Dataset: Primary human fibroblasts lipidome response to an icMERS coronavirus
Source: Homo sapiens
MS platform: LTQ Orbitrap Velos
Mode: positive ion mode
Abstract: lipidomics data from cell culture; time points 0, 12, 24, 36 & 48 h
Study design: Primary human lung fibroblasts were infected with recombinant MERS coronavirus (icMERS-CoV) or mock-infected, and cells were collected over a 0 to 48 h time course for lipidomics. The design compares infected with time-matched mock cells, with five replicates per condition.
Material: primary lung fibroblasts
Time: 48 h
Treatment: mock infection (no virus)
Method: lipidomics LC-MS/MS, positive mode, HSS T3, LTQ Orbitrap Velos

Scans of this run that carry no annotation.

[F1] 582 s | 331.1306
83.0592;61
174.9254;572
209.1188;48
227.0229;72
231.1371;438
252.9644;121
275.0307;1000
301.1229;43
313.1385;270
314.1483;74

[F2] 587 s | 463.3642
113.1015;50
128.9532;121
147.1164;57
164.9188;51
204.0330;54
250.1187;50
275.0078;410
351.0393;398
376.2584;250
407.1016;1000

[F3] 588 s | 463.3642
216.1724;57
376.2722;338
405.2798;60
407.0811;1000
418.3392;57
445.2184;106
446.2078;160

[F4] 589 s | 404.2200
128.9541;60
167.2056;51
246.8847;42
292.2021;354
293.8295;41
302.1859;137
320.1967;83
344.2761;48
376.2594;1000
386.2852;48

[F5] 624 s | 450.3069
377.2914;58
390.1509;49
391.1580;38
392.2899;1000
405.3165;110
414.4974;37
432.3807;127
433.2893;62

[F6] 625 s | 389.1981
105.0333;52
175.0157;116
176.0188;60
177.0198;52
222.0986;60
276.0715;61
277.0712;60
332.1336;298
333.1361;1000
389.1977;121

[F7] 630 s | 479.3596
102.1275;104
128.9527;79
193.0623;59
308.1968;486
322.3468;53
332.1972;77
374.2437;302
392.2546;708
402.2390;1000
423.1326;76

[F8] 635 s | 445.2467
344.3792;101
353.2987;561
383.3838;109
388.3206;79
390.4248;43
391.2156;1000
401.2830;82
428.3225;197
429.2625;473
430.1691;364

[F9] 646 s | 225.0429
105.0333;1000
109.1008;41
113.0593;49
123.1166;40
149.1328;49
166.9574;463
207.1736;68
208.0327;51
209.0290;793
211.0078;218

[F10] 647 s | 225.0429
104.9884;417
109.0363;103
123.0692;167
150.9620;195
167.1987;124
169.1084;102
189.1731;134
207.1353;944
208.9718;1000
210.9609;179

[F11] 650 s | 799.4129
371.0958;584
527.2890;868
547.1913;558
665.3753;907
669.4550;775
679.3795;1000
705.2771;550
715.2108;627
741.4634;899
781.5982;568

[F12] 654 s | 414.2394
313.1188;44
351.3393;34
369.2162;1000
396.3750;97
397.3845;87
406.3866;39
